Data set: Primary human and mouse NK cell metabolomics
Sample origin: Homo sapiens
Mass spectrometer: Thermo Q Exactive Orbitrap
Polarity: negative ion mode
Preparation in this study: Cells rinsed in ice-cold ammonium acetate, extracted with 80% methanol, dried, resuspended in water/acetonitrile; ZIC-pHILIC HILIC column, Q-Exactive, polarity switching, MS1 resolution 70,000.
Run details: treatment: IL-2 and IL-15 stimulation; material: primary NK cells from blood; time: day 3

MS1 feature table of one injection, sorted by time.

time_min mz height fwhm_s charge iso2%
1.31 94.979 6.1e5 13 - -
1.59 311.167 1.6e8 9 1 4
1.59 325.182 1.1e8 12 1 4
1.59 339.198 5.5e7 12 1 7
1.59 265.146 1.2e7 9 1 -
1.59 885.545 1.1e7 15 1 19
1.59 945.348 4.6e6 9 1 23
1.59 812.540 3.1e6 12 1 14
1.59 810.525 2.9e6 12 1 -
1.59 297.205 2.9e6 9 - -
1.59 183.009 2.4e6 9 - -
1.59 489.274 2.2e6 12 1 -
1.59 309.172 2.0e6 9 - -
1.59 473.280 1.8e6 12 1 -
1.59 838.555 1.7e6 12 1 12
1.59 836.539 1.6e6 9 1 -
1.59 834.525 1.5e6 9 1 -
1.59 279.162 1.4e6 9 - -
1.59 786.525 1.1e6 12 1 -
1.59 353.213 1.0e6 9 - -
1.59 98.396 6.5e5 9 - -
1.59 883.529 6.3e5 12 1 -
1.59 747.514 6.1e5 15 - -
1.59 857.513 6.0e5 9 1 -
1.59 861.545 5.8e5 12 1 -
1.59 556.265 5.5e5 12 - -
1.59 79.955 5.1e5 15 - -
1.59 294.180 4.7e5 18 - -
1.59 933.530 4.2e5 12 - -
1.59 98.507 3.1e5 9 - -
1.59 584.296 2.5e5 12 - -
1.63 255.231 4.2e8 12 1 1
1.63 283.263 1.9e8 12 1 2
1.63 297.151 4.9e7 12 1 4
1.63 281.247 2.5e7 12 1 -
1.63 279.231 9.7e6 12 1 -
1.63 269.247 7.1e6 12 1 -
1.63 253.216 3.6e6 8 1 75
1.63 722.509 1.6e6 17 1 -
1.63 311.294 1.6e6 12 1 -
1.63 303.231 1.4e6 12 1 -
1.63 323.167 1.3e6 12 - -
1.63 750.540 1.3e6 30 1 -
1.63 267.232 1.3e6 8 - -
1.63 171.101 1.3e6 12 - -
1.63 359.205 1.3e6 12 - -
1.63 309.151 1.2e6 12 - -
1.63 788.541 1.2e6 14 1 36
1.63 748.523 8.1e5 17 1 -
1.63 461.113 8.0e5 8 - -
1.63 277.216 7.9e5 12 - -
1.63 447.132 7.8e5 11 - -
1.63 187.096 5.9e5 12 - -
1.63 356.261 4.7e5 12 - -
1.63 764.519 4.4e5 17 1 -
1.63 70.816 3.6e5 8 - -
1.63 929.353 3.5e5 12 - -
1.63 697.287 3.5e5 8 - -
1.63 305.247 3.4e5 11 - -
1.63 560.333 3.3e5 14 - -
1.63 760.509 3.1e5 14 - -
1.63 239.091 3.0e5 12 - -
1.63 339.324 2.8e5 12 - -
1.63 774.538 2.4e5 23 1 -
1.63 145.049 2.3e5 14 - -
1.63 913.575 2.2e5 14 - -
1.68 227.200 7.2e6 11 1 -
1.68 241.216 5.7e6 11 1 -
1.68 199.169 4.4e6 8 - -
1.68 277.143 4.1e6 11 1 -
1.68 242.175 3.0e6 11 1 -
1.68 766.535 2.4e6 27 1 15
1.68 248.079 2.1e6 8 2 -
1.68 213.184 7.5e5 18 - -
1.68 269.211 7.2e5 11 - -
1.68 319.226 6.4e5 11 - -
1.68 271.227 4.9e5 14 - -
1.68 295.226 4.7e5 11 - -
1.68 270.206 4.6e5 8 - -
1.68 299.258 3.8e5 14 - -
1.68 235.169 3.7e5 14 - -
1.68 746.509 3.5e5 17 - -
1.68 738.504 2.9e5 14 1 -
1.68 433.330 2.5e5 11 - -
1.73 336.325 2.2e7 11 1 3
1.73 374.243 1.5e7 11 1 2
1.73 556.301 5.5e6 11 1 -
1.73 842.550 3.7e6 17 1 -
1.73 552.270 3.0e6 8 1 -
1.73 554.286 2.7e6 11 1 -
1.73 870.582 2.4e6 23 1 24
1.73 820.566 2.1e6 20 1 13
1.73 818.551 1.9e6 14 1 -
1.73 308.294 1.4e6 11 - -
1.73 846.582 1.2e6 20 1 22
1.73 868.566 9.4e5 14 1 -
1.73 792.534 7.8e5 11 1 -
1.73 350.304 7.7e5 11 - -
1.73 185.153 6.5e5 8 - -
1.73 199.096 6.1e5 11 - -
